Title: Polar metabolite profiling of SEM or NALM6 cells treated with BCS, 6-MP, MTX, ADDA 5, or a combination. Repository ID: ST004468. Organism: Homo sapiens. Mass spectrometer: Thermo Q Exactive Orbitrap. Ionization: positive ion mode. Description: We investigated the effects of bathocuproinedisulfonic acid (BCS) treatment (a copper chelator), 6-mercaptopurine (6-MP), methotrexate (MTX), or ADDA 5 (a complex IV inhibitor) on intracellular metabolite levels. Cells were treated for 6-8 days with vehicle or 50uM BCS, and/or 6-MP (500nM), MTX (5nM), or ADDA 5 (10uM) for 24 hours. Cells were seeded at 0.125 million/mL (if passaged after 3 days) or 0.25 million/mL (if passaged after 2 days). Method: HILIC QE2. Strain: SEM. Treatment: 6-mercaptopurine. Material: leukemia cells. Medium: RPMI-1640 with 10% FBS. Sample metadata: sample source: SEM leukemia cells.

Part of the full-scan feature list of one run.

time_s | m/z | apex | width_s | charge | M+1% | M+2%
636 | 194.118 | 1.5e5 | 189 | - | - | -
636 | 446.104 | 1.1e5 | 25 | - | - | -
636 | 461.015 | 1.0e5 | 10 | - | - | -
638 | 246.060 | 3.9e5 | 29 | - | - | -
638 | 345.056 | 1.8e5 | 37 | - | - | -
638 | 147.092 | 1.4e5 | 123 | - | - | -
638 | 130.159 | 1.1e5 | 105 | - | - | -
639 | 245.113 | 2.6e5 | 12 | - | - | -
639 | 232.140 | 1.7e5 | 13 | - | - | -
639 | 287.039 | 1.3e5 | 9 | - | - | -
639 | 680.478 | 9.9e4 | 12 | - | - | -
640 | 201.051 | 3.8e5 | 13 | - | - | -
640 | 183.040 | 1.7e5 | 16 | - | - | -
640 | 353.119 | 8.7e4 | 9 | - | - | -
642 | 209.003 | 3.0e5 | 19 | - | - | -
642 | 234.077 | 1.4e5 | 27 | - | - | -
642 | 402.114 | 1.1e5 | 27 | - | - | -
642 | 367.038 | 9.1e4 | 10 | - | - | -
642 | 198.040 | 8.8e4 | 16 | - | - | -
643 | 332.108 | 3.4e5 | 16 | - | - | -
643 | 375.089 | 3.0e5 | 37 | - | - | -
643 | 290.146 | 1.7e5 | 12 | - | - | -
643 | 146.165 | 1.6e5 | 33 | - | - | -
643 | 248.087 | 1.2e5 | 12 | - | - | -
645 | 335.073 | 5.8e5 | 10 | - | - | -
645 | 347.059 | 3.9e5 | 16 | - | - | -
645 | 357.055 | 1.4e5 | 9 | - | - | -
645 | 459.088 | 1.2e5 | 12 | - | - | -
645 | 433.095 | 1.2e5 | 33 | - | - | -
646 | 390.102 | 3.2e5 | 25 | - | - | -
646 | 626.119 | 3.0e5 | 16 | 1 | 26 | -
646 | 206.114 | 2.3e5 | 18 | - | - | -
646 | 340.105 | 1.4e5 | 38 | - | - | -
646 | 220.093 | 1.3e5 | 28 | - | - | -
646 | 258.072 | 1.2e5 | 10 | - | - | -
646 | 329.048 | 9.6e4 | 13 | - | - | -
648 | 95.060 | 8.8e5 | 37 | - | - | -
648 | 264.071 | 7.2e5 | 43 | 1 | 12 | -
648 | 184.066 | 2.8e5 | 34 | - | - | -
648 | 475.095 | 2.5e5 | 35 | 1 | 46 | -
